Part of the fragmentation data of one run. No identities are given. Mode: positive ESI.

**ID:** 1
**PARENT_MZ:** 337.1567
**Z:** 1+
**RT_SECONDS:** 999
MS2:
> 319.3599 999
> 277.3070 197
> 292.3206 151
> 301.3188 149
> 209.2166 109
> 191.2397 85
> 279.1883 82
> 263.2021 81
> 255.1982 68
> 291.2834 65
> 293.2662 55
> 261.0639 52
> 135.0368 50
> 215.8735 49
//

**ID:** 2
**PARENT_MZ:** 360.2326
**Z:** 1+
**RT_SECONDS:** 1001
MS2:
> 303.3788 999
> 302.3347 898
> 301.2087 843
> 260.7937 641
> 282.2831 605
> 328.2496 588
> 127.0282 508
> 279.2022 463
> 332.3534 424
> 159.1887 418
> 109.0462 397
> 291.3286 389
> 270.1343 355
> 299.2382 334
//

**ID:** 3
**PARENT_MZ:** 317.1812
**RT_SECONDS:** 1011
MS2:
> 117.9811 999
> 116.9676 870
> 118.9568 293
> 299.1617 250
> 194.0746 240
> 195.0344 152
> 196.1836 119
> 106.0248 73
> 255.3216 62
> 300.0662 56
> 193.0832 45
//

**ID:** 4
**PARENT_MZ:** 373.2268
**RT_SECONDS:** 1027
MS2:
> 317.1137 999
> 128.9531 951
> 295.0793 904
> 283.2631 808
> 284.2670 787
> 355.2213 784
> 254.2532 774
> 166.1581 664
> 347.6988 586
//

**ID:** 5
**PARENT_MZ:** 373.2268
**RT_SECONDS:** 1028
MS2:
> 355.4088 999
> 356.9365 233
> 317.2780 208
> 337.2386 103
> 313.2929 90
> 329.2789 86
> 331.9402 62
> 251.2736 57
> 285.2339 51
> 148.0284 51
> 255.2914 48
> 196.0927 43
> 338.2672 41
//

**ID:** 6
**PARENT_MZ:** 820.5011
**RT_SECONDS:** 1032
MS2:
> 803.6491 999
> 699.4826 733
> 802.9496 206
> 477.4864 55
> 595.4330 50
> 329.2277 49
> 311.2011 48
//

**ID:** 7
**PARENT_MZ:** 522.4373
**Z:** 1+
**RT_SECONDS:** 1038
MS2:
> 505.5003 999
> 289.2991 261
> 145.0702 138
> 504.7004 134
> 433.4790 67
> 361.3985 65
> 217.0835 53
//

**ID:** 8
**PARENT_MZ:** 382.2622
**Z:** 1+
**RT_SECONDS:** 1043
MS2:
> 365.2690 999
> 364.3132 755
> 239.2240 504
> 144.0179 237
> 338.6972 111
> 337.3284 85
> 347.2931 84
> 308.3756 59
> 209.0631 59
> 323.2592 57
> 362.3719 56
> 305.2117 52
> 325.0392 51
> 340.1875 51
//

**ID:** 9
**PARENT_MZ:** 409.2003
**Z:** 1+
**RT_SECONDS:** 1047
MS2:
> 391.3130 999
> 363.3817 178
> 373.3465 100
> 279.2079 54
> 349.1691 53
> 392.3102 44
> 365.1692 43
> 211.0226 43
> 309.2689 40
//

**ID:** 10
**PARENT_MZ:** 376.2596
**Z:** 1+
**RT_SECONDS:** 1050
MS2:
> 358.2983 999
> 341.3796 461
> 313.0302 371
> 293.1906 358
> 359.1557 306
> 344.4223 221
> 316.2110 201
> 331.2462 191
> 191.1271 183
> 317.1441 171
> 299.2344 165
> 338.9323 153
> 127.0125 152
> 265.2035 142
//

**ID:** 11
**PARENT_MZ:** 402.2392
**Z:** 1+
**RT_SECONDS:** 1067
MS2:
> 384.1992 999
> 318.2732 778
> 385.4317 739
> 393.4037 265
> 357.4091 260
> 342.1798 229
> 344.3057 228
> 319.0988 201
> 282.2610 188
> 373.4436 172
> 297.2337 168
> 348.2797 162
> 330.2839 147
> 370.2726 140
//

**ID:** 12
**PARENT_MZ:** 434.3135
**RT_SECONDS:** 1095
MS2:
> 389.3758 999
> 416.3104 828
> 417.3746 491
> 426.0988 420
> 399.2832 350
> 374.3499 281
> 375.1792 280
> 406.1356 269
> 387.8299 267
> 180.1560 260
> 343.0450 225
> 365.0839 212
> 376.3027 208
> 353.2809 199
//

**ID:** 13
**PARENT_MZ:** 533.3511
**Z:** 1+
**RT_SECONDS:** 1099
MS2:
> 515.4156 999
> 524.9890 915
> 413.2712 410
> 475.5724 348
> 448.3508 327
> 516.5040 314
> 393.3557 237
> 473.4637 222
> 525.6065 218
> 489.1891 197
> 435.5349 195
> 522.4977 177
> 497.6873 144
> 495.3358 144
//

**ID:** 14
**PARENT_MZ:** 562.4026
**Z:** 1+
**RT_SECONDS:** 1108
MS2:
> 544.5932 999
> 545.4346 989
> 499.4270 721
> 517.5602 672
> 504.2702 476
> 547.7859 404
> 550.8076 257
> 501.5637 248
> 478.3960 225
> 362.3253 218
> 503.5892 216
> 543.7068 202
> 477.4021 190
> 506.4467 190
//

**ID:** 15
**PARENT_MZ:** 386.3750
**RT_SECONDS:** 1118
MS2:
> 328.3206 999
> 283.2640 898
> 128.9536 325
> 377.1891 228
> 232.1109 215
> 307.3169 204
> 174.0771 203
> 365.9234 196
> 95.1167 196
> 147.9365 192
> 120.8410 191
//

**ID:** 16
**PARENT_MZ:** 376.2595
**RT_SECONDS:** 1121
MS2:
> 359.2380 999
> 292.2457 608
> 302.2634 590
> 349.3400 586
> 331.3678 545
> 340.8769 532
> 327.2967 507
> 334.6803 504
> 169.0599 435
> 95.9845 416
> 360.3396 410
> 330.3355 397
> 255.2450 357
> 194.1879 348
//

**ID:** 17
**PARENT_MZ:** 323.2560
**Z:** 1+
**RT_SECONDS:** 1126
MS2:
> 305.2100 999
> 268.2217 233
> 123.0640 143
> 165.0714 113
> 265.2835 112
> 267.1210 94
> 277.2807 93
> 211.2015 93
> 197.0790 74
> 249.1739 69
> 175.1124 61
> 191.1644 61
> 306.2741 58
> 96.9906 56
//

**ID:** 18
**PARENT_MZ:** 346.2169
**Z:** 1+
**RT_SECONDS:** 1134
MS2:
> 207.0652 999
> 311.1510 650
> 328.3512 317
> 233.2134 164
> 329.2204 124
> 286.2234 106
> 148.9341 62
> 131.0465 61
> 185.0294 50
> 313.6633 49
> 218.1865 42
> 275.2265 42
> 258.2635 40
//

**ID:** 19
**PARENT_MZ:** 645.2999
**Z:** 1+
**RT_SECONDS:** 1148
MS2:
> 465.3889 999
> 628.6008 208
> 287.0831 103
> 627.4749 101
> 541.9401 45
//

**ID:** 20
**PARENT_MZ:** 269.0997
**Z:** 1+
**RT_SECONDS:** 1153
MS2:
> 251.2211 999
> 233.2485 513
> 237.2542 176
> 111.0622 122
> 127.0524 121
> 227.1975 88
> 193.1860 87
> 241.2428 85
> 209.0667 82
> 109.0691 72
> 123.1102 71
> 95.0769 65
> 149.0427 65
> 137.0288 62
//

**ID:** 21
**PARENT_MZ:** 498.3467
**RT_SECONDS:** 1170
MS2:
> 480.4630 999
> 437.3061 241
> 184.0450 147
> 185.1373 75
> 186.1734 62
> 481.5007 59
//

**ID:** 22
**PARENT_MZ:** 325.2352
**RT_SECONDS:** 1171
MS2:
> 307.2522 999
> 289.3446 158
> 265.1206 125
> 267.2208 96
> 279.2727 69
> 109.0622 60
> 123.0988 55
> 219.2729 54
> 181.1455 52
> 296.9120 49
> 261.2864 48
> 195.1412 48
> 253.1340 48
> 306.3270 46
//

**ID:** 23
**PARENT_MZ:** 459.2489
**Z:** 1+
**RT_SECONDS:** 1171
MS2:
> 459.2485 999
> 146.9818 292
> 313.2738 192
> 339.2910 55
> 403.2094 24
> 230.2473 20
> 364.6682 20
> 335.2522 19
> 336.2456 16
> 210.9813 15
> 347.1374 14
> 305.8845 13
> 194.8114 13
> 256.2371 12
//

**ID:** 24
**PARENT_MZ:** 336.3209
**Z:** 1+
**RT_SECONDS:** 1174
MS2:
> 319.3920 999
> 301.3497 394
> 238.1947 83
> 226.2564 82
> 266.0928 81
> 280.2856 57
> 196.1534 47
> 135.1247 44
> 212.2368 42
//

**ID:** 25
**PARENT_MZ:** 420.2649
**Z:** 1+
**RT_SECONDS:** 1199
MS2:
> 402.3956 999
> 403.3025 575
> 388.3330 298
> 362.4228 156
> 375.3044 143
> 376.0086 119
> 359.7644 115
> 384.3863 102
> 246.1913 81
> 355.1895 80
> 412.4624 79
> 363.2867 77
> 313.2339 76
> 411.6580 74
//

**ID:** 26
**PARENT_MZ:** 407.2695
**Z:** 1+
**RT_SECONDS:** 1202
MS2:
> 389.3362 999
> 239.0869 276
> 390.3374 153
> 347.3242 134
> 349.3312 130
> 351.3515 130
> 257.2856 102
> 132.9720 95
> 89.0704 91
> 363.3985 87
> 362.3353 85
> 365.4185 84
> 263.2634 77
> 305.3025 76
//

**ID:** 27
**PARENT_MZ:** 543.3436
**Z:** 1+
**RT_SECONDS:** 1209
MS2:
> 485.4355 999
> 525.4766 667
> 526.5565 526
> 508.4839 421
> 535.3904 305
> 536.9250 284
> 483.2939 171
> 532.3594 154
> 496.4548 128
> 466.9798 121
> 314.8491 96
> 486.4202 82
> 305.2383 76
> 522.7546 72
//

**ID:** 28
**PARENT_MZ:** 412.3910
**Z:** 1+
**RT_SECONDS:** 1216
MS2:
> 242.0947 999
> 301.1099 500
> 301.1353 376
> 128.9539 359
> 328.0827 274
> 349.3299 218
> 109.1012 203
> 157.1364 180
> 147.1144 173
> 93.0488 173
> 370.1248 166
> 130.0852 160
> 273.1819 151
> 327.0766 141
//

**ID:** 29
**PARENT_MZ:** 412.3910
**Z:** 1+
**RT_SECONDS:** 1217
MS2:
> 395.4116 999
> 352.4071 520
> 349.4035 228
> 354.2620 207
> 301.2513 170
> 367.3952 157
> 242.2122 146
> 297.2505 128
> 403.4869 118
> 370.0610 117
> 326.3163 107
> 339.3448 106
> 371.1534 100
> 338.4078 93
//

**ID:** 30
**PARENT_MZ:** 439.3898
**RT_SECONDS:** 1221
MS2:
> 422.4207 999
> 421.4398 526
> 239.1938 127
> 351.3435 124
> 379.4420 114
> 393.4257 112
> 403.4101 80
> 383.4272 62
> 240.1978 59
> 381.4331 55
> 394.4697 55
> 293.2790 48
//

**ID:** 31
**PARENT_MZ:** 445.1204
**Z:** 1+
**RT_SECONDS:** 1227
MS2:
> 429.1620 999
> 427.1851 175
> 325.3341 112
> 307.2289 111
> 428.1635 57
> 436.9321 43
//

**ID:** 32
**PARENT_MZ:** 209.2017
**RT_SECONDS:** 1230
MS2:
> 191.1710 999
> 168.0246 250
> 149.1105 235
> 167.1339 142
> 163.9153 90
> 163.0302 87
> 121.1029 75
> 181.1618 67
> 109.0843 55
> 125.0053 45
//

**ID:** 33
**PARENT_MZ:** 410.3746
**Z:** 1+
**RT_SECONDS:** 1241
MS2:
> 350.3718 999
> 392.4321 248
> 352.3721 180
> 393.3856 96
> 369.3508 91
> 368.3825 40
//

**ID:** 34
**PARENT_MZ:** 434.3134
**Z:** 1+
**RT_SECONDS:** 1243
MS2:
> 416.3236 999
> 417.3612 284
> 376.2989 239
> 349.3780 171
> 323.0878 161
> 388.4130 150
> 390.8937 146
> 378.3517 137
> 389.2994 104
> 322.2292 102
> 128.1224 98
> 334.7329 94
> 371.1772 94
> 407.3751 92
//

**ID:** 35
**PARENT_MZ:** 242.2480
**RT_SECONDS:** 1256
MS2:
> 224.2448 999
> 200.1922 181
> 171.1132 143
> 182.1065 140
> 207.0694 139
> 183.0505 136
> 227.1674 98
> 210.2514 85
> 180.0863 84
> 175.1865 83
> 137.0690 81
> 205.1506 73
> 215.8874 72
> 202.0294 66
//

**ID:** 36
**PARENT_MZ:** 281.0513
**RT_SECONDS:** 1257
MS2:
> 263.2544 999
> 264.2648 521
> 245.2381 493
> 246.2994 186
> 165.1836 85
> 221.2207 75
> 123.0885 61
> 225.2591 57
> 179.1745 51
> 151.0149 51
> 95.1333 51
> 155.1515 50
> 207.1304 40
//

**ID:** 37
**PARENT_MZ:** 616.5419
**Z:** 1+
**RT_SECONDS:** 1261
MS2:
> 503.4721 999
> 504.4580 499
> 502.4900 270
> 476.4677 263
> 477.4954 157
> 461.4623 107
> 475.4879 75
> 462.5532 47
//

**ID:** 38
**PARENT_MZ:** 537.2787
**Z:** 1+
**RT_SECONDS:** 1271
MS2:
> 193.1014 999
> 105.0338 146
> 282.0517 134
> 295.1477 125
> 149.0449 120
> 416.0397 107
> 117.0698 104
> 281.0507 95
> 300.0620 94
> 299.0622 85
> 217.1016 81
> 167.0853 79
> 91.0539 48
//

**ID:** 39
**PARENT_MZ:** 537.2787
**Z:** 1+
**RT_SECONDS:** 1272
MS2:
> 520.2088 999
> 399.2796 724
> 504.0968 596
> 519.5344 548
> 295.0854 317
> 477.3922 299
> 193.0789 165
> 282.0932 165
> 417.2951 157
> 281.1487 104
> 528.8172 102
> 321.0419 100
> 297.2296 84
> 501.1766 76
//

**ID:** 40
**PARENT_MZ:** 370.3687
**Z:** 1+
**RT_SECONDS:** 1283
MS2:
> 355.1126 999
> 248.1870 539
> 352.3411 348
> 247.2191 286
> 353.3807 214
> 310.1530 112
> 183.0695 48
> 325.3149 47
> 236.1309 47
> 179.2331 41
//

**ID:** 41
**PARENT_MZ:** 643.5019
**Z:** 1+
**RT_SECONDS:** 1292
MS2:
> 643.5025 999
> 531.3766 459
> 445.3160 284
> 557.4422 159
> 489.3793 105
> 475.3140 46
> 377.2557 43
> 501.3819 27
//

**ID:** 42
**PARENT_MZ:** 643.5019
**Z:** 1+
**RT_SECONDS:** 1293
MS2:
> 531.3890 999
> 557.5793 249
> 445.3789 129
> 625.4719 66
> 489.4449 62
> 501.5393 50
//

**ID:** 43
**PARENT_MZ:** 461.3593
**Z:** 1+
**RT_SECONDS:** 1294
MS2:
> 418.2408 999
> 461.3631 539
> 417.2372 171
> 176.9924 145
> 400.2323 52
> 128.9541 47
> 278.0335 43
> 443.3488 41
//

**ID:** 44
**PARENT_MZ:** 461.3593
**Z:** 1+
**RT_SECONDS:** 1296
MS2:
> 418.3940 999
> 443.3951 767
> 400.4107 234
> 374.3165 231
> 401.3034 205
> 444.4395 149
> 403.3365 139
> 417.3794 111
> 416.3168 99
> 419.4522 97
> 399.3891 85
> 433.5305 79
> 376.1927 72
> 426.4193 70
//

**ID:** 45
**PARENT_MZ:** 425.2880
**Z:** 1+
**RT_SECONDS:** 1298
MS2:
> 408.3107 999
> 407.3725 661
> 365.3600 231
> 351.3169 146
> 369.2430 122
> 389.4477 111
> 293.2878 111
> 322.3849 109
> 367.4106 91
> 295.2279 74
> 379.4047 74
> 397.3223 64
> 245.1334 58
> 347.1955 55
//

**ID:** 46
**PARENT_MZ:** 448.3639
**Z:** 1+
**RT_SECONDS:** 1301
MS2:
> 171.1641 999
> 403.3300 687
> 371.2003 251
> 430.4141 236
> 432.2955 134
> 431.4113 127
> 439.9847 111
> 329.2901 104
> 388.3406 63
> 327.3252 63
> 308.2980 59
> 359.4351 44
> 290.2137 42
//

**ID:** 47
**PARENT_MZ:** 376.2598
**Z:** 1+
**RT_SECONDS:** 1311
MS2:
> 358.4364 999
> 359.3049 712
> 341.3522 408
> 360.3188 406
> 316.2959 378
> 302.3406 377
> 217.2772 316
> 299.3441 306
> 331.3059 257
> 208.0213 241
> 293.2348 223
> 118.1469 211
> 315.6645 211
> 329.9158 200
//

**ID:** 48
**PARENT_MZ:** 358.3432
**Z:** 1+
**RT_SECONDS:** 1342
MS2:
> 297.3002 999
> 274.0860 659
> 298.3145 625
> 259.2119 583
> 302.1835 551
> 276.9643 527
> 90.8798 520
> 97.8749 508
> 265.0216 486
> 353.1619 482
> 128.8589 475
> 142.9970 464
> 200.0361 463
> 276.9322 440
//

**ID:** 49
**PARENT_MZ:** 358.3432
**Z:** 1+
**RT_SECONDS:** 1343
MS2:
> 340.4054 999
> 341.2831 987
> 316.1048 299
> 274.2296 292
> 295.1078 240
> 246.8018 224
> 269.2910 200
> 350.3936 199
> 313.3167 193
> 299.1804 190
> 284.1357 185
> 178.1597 178
> 302.2957 160
> 296.3274 146
//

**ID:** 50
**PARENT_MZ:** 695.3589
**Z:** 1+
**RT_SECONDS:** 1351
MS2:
> 677.6038 999
> 686.9947 857
> 676.7485 663
> 678.5840 502
> 610.1978 302
> 618.8320 278
> 621.6381 262
> 637.5493 239
> 636.5397 190
> 597.5374 187
> 439.1620 173
> 592.5830 167
> 265.2545 167
> 659.3889 161
//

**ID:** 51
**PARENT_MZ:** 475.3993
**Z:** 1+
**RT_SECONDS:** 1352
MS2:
> 475.3995 999
> 363.2742 384
> 321.2764 183
> 209.1512 100
> 460.3760 62
> 403.3546 40
> 291.2294 19
> 140.1071 19
//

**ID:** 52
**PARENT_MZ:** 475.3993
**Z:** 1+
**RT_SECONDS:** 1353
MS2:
> 363.2800 999
> 321.2574 231
> 460.4290 156
> 403.3684 86
> 364.2366 55
> 461.4816 40
> 209.1069 40
//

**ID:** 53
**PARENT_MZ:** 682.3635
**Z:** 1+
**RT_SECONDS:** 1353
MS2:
> 581.2432 999
> 637.3060 528
> 525.1808 165
> 393.0867 40
//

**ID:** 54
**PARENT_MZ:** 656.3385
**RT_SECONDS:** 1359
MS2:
> 639.4199 999
> 611.5464 197
> 638.8032 108
//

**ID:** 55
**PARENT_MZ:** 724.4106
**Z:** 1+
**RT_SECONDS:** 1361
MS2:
> 690.6764 999
> 707.7100 779
> 716.1180 752
> 664.5507 717
> 706.7147 712
> 665.7283 698
> 705.7444 609
> 675.7068 517
> 716.8914 494
> 606.3231 430
> 489.5406 404
> 377.0497 351
> 264.9136 349
> 424.3568 334
//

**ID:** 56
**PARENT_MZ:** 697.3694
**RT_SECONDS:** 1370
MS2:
> 581.2427 999
> 525.1804 269
> 637.3061 203
> 659.2865 107
> 393.0877 77
> 363.9077 44
//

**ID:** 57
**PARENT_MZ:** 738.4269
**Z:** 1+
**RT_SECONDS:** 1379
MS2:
> 720.6785 999
> 703.6650 675
> 722.1370 627
> 644.8010 509
> 653.4668 408
> 640.8444 385
> 553.7852 360
> 675.4516 317
> 607.6385 283
> 524.6680 270
> 416.3549 212
> 477.2806 201
> 654.1395 190
> 665.2571 182
//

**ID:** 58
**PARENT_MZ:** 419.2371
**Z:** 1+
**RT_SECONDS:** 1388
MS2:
> 297.1901 999
> 221.1086 455
> 117.0084 323
> 193.0794 193
> 401.3167 96
> 219.1283 87
> 363.2145 54
//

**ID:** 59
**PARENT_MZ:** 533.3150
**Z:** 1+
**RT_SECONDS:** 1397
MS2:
> 515.4837 999
> 525.0112 375
> 475.5234 246
> 474.3102 164
> 516.3594 154
> 489.0161 146
> 472.7160 137
> 335.3807 108
> 501.6935 98
> 449.3240 92
> 487.4441 90
> 421.3699 89
> 307.3067 79
> 448.2359 77
//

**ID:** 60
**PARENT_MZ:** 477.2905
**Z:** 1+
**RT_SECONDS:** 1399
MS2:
> 459.4735 999
> 460.3738 826
> 417.2798 431
> 421.3789 363
> 432.3978 191
> 461.2805 148
> 441.4845 135
> 102.1006 122
> 392.0576 117
> 373.4039 116
> 365.3243 110
> 378.2008 110
> 419.4081 98
> 392.9457 96
//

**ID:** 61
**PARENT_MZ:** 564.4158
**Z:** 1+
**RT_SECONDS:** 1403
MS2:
> 480.4430 999
> 508.4586 424
> 481.5266 167
> 547.5447 88
> 509.5027 70
> 546.4929 53
//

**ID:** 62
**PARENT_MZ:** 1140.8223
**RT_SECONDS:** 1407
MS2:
> 1123.9349 999
> 1122.9962 104
> 357.4284 104
> 397.2776 58
> 353.2583 57
> 1121.9580 50
> 661.3300 49
> 899.6729 47
> 485.3388 46
> 313.3187 43
//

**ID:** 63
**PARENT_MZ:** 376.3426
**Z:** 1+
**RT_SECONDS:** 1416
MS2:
> 131.0117 999
> 112.9878 390
> 358.4287 157
> 83.0293 127
> 85.0334 104
> 359.3644 79
> 111.1178 70
> 95.0477 62
//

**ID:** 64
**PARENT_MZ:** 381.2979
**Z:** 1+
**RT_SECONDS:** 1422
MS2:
> 363.3860 999
> 277.2767 200
> 126.9694 170
> 113.0342 154
> 364.4321 88
> 307.2785 55
> 138.9983 54
> 291.3043 51
> 339.3815 50
> 319.3642 47
> 237.2618 46
//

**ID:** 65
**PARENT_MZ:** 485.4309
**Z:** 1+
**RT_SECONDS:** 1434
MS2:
> 467.4055 999
> 468.4591 681
> 359.3878 389
> 308.7822 309
> 422.3733 290
> 427.3210 280
> 441.2633 277
> 345.3533 233
> 457.4764 221
> 426.2936 218
> 409.3172 213
> 400.1176 203
> 383.2060 189
> 401.1740 187
//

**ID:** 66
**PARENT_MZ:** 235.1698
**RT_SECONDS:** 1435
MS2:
> 118.1205 999
> 217.2458 493
> 193.1074 177
> 97.1147 115
> 163.1013 77
> 165.0369 52
//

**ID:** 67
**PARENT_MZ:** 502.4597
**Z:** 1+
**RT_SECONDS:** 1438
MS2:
> 390.3979 999
> 363.3763 432
> 485.3947 114
> 389.3070 82
> 391.4107 77
> 140.0924 75
> 251.2897 51
> 484.4883 45
//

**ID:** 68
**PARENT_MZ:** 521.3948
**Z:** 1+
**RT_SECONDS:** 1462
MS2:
> 503.4357 999
> 283.2430 426
> 504.3858 419
> 478.3001 193
> 460.2010 170
> 463.3976 163
> 505.2085 144
> 475.3027 131
> 465.3566 114
> 321.3820 90
> 476.4330 89
> 393.3153 88
> 447.7053 87
> 252.9837 86
//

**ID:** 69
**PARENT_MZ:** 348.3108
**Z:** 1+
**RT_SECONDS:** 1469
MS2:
> 151.0966 999
> 133.0860 614
> 100.8901 551
> 183.0581 510
> 180.9218 458
> 201.9890 442
//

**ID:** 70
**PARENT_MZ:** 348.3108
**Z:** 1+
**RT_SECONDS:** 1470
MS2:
> 151.1206 999
> 152.0891 615
> 89.1004 506
> 330.3137 360
> 134.0586 172
> 340.2825 171
> 289.3614 168
> 217.0441 148
> 208.2477 92
> 90.1112 91
> 278.1020 89
> 302.3218 74
> 204.1682 73
> 331.3043 64
//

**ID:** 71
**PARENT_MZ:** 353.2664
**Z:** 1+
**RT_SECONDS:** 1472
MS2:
> 151.0651 999
> 109.0607 551
> 193.2046 476
> 191.2382 408
> 137.1110 378
> 123.0317 310
> 165.2019 309
> 95.1110 249
> 111.1221 208
> 179.1895 201
> 293.3355 174
> 97.0234 171
> 125.1416 162
> 336.3755 158
//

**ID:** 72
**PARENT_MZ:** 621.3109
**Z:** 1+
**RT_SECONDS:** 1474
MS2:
> 565.3959 999
> 566.3427 182
> 603.7197 61
> 602.8229 49
//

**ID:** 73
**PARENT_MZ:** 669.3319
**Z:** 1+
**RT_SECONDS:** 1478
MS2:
> 613.2687 999
> 369.1827 656
> 669.3314 393
> 557.2068 322
> 181.0262 81
> 301.1564 71
> 313.1199 70
//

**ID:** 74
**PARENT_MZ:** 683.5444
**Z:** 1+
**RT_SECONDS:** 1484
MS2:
> 429.1755 999
> 665.5435 459
> 623.5071 417
> 666.4595 408
> 489.4005 316
> 599.3060 276
> 609.5593 257
> 625.5546 255
> 647.7064 205
> 638.4329 198
> 359.0468 190
> 547.5956 189
> 552.5179 187
> 221.1833 180
//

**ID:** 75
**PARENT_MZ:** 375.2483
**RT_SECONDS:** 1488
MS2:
> 301.2630 999
> 258.3249 316
> 357.3866 310
> 137.0074 264
> 118.1415 144
> 319.2870 144
> 358.3705 139
> 339.3885 82
> 149.1078 61
> 347.2976 48
> 179.1801 42
> 191.2263 41
//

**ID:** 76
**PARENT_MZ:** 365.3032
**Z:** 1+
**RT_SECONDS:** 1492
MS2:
> 347.2949 999
> 307.3338 180
> 97.1022 122
> 123.1536 97
> 309.2819 96
> 324.2396 82
> 193.2246 76
> 149.0912 74
> 337.2876 65
> 243.2137 64
> 305.2836 58
> 205.1817 52
> 113.0158 48
> 151.1688 48
//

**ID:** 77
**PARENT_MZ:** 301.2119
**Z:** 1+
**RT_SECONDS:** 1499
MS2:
> 283.3317 999
> 245.2179 437
> 240.2928 367
> 188.0173 213
> 284.2604 203
> 213.0171 189
> 205.2566 182
> 242.0161 163
> 135.0869 151
> 173.1082 134
> 229.2579 125
> 227.2568 114
> 177.1661 113
> 265.2411 103
//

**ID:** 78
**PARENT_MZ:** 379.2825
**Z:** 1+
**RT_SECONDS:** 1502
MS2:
> 319.2176 999
> 334.4064 785
> 323.2224 383
> 362.2843 283
> 370.8275 185
> 250.1530 177
> 360.7824 162
> 333.3593 154
> 336.1794 149
> 151.0930 114
> 337.3258 111
> 253.2503 109
> 179.2075 101
> 135.0935 88
//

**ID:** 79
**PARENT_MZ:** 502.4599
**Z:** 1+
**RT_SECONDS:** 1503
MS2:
> 390.3406 999
> 485.3716 484
> 363.4349 437
> 484.4268 230
> 457.2849 123
> 439.3456 123
> 391.3807 94
> 417.3077 70
> 251.1763 61
> 140.0780 58
> 459.4411 53
> 442.3387 51
> 493.4832 46
> 443.4287 45
//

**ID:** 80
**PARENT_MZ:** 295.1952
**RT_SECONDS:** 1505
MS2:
> 295.1942 999
> 95.0859 12
> 109.1009 11
> 123.1162 8
> 165.1624 7
> 137.1339 6
> 151.1492 6
> 277.2134 6
> 97.1012 6
//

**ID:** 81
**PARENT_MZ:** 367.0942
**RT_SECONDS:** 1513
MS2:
> 349.3394 999
> 309.0778 884
> 340.1557 301
> 123.1281 300
> 331.3997 203
> 307.1711 196
> 311.3023 130
> 95.1341 104
> 165.1479 100
> 267.3329 95
> 137.1599 91
> 109.0989 86
> 233.1045 86
> 283.2556 73
//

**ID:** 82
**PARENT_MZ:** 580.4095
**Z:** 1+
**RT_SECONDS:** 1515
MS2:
> 496.4282 999
> 524.4452 225
> 301.2619 171
> 497.4792 77
> 562.5822 55
//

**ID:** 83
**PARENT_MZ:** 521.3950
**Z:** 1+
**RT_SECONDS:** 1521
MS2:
> 503.5334 999
> 461.4043 721
> 504.4891 528
> 463.4572 216
> 512.9912 154
> 462.3690 144
> 447.6545 129
> 301.2605 120
> 433.4778 117
> 467.5005 112
> 505.1184 100
> 401.3104 94
> 457.4129 77
> 486.5041 76
//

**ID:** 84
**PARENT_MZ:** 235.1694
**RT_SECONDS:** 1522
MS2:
> 118.0873 999
> 217.2347 460
> 151.1025 189
> 193.1636 100
> 129.1066 65
> 179.1818 65
> 207.2535 57
> 131.1453 46
> 139.0308 41
//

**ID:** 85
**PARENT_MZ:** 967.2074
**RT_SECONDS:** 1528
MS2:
> 909.6462 999
> 949.7958 878
> 881.6995 761
> 688.6860 679
> 710.5960 523
> 600.5231 521
> 849.8752 506
> 950.6049 438
> 917.7681 434
> 739.9714 409
> 880.8622 350
> 697.9794 334
> 676.6119 332
> 711.4272 305
//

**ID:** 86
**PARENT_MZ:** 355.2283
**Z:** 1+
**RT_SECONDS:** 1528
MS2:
> 295.1945 999
> 313.2052 511
> 355.2271 190
> 285.0102 92
> 326.3426 75
> 296.1982 55
> 327.3451 41
//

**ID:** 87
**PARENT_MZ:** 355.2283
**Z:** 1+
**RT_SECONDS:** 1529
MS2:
> 295.2325 999
> 313.3499 144
> 299.3293 85
> 296.2583 80
> 211.2335 70
> 314.2600 40
//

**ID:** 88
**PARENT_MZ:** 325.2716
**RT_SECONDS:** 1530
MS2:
> 307.3271 999
> 308.3446 274
> 289.3302 202
> 265.2863 142
> 163.1609 110
> 267.2552 96
> 123.0946 82
> 281.2757 78
> 111.1266 73
> 95.1005 68
> 169.0806 66
> 213.2533 64
> 269.2109 60
> 83.0370 60
//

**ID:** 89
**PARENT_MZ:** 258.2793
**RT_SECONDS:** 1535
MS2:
> 241.2195 999
> 240.2283 500
> 216.0693 161
> 72.0349 155
> 212.1532 126
> 185.1165 116
> 222.2802 95
> 221.0074 87
> 104.1401 80
> 200.1158 51
> 89.9693 40
//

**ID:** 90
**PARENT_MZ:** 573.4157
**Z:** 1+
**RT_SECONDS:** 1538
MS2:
> 555.7213 999
> 426.4599 738
> 556.5646 600
> 513.4048 575
> 488.3712 338
> 514.2181 300
> 507.7397 185
> 554.4066 174
> 198.1523 168
> 520.6685 165
> 441.1342 160
> 335.2824 153
> 564.7521 152
> 515.3652 143
//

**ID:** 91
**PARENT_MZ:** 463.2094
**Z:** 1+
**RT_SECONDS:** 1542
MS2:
> 445.5157 999
> 446.2699 423
> 403.4264 254
> 405.4163 196
> 376.3716 127
> 375.3811 79
> 421.4476 74
> 404.3805 61
> 341.4018 60
> 435.7238 60
> 417.3879 54
> 402.7334 52
> 191.2112 51
> 363.3269 46
//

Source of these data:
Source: Homo sapiens
MS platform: LTQ Orbitrap Velos
Preparation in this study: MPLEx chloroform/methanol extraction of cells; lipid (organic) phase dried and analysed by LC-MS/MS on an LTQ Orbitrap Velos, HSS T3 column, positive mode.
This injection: time: 24 h; material: primary lung fibroblasts; treatment: icMERS-CoV infection; method: lipidomics LC-MS/MS, positive mode, HSS T3, LTQ Orbitrap Velos
Title: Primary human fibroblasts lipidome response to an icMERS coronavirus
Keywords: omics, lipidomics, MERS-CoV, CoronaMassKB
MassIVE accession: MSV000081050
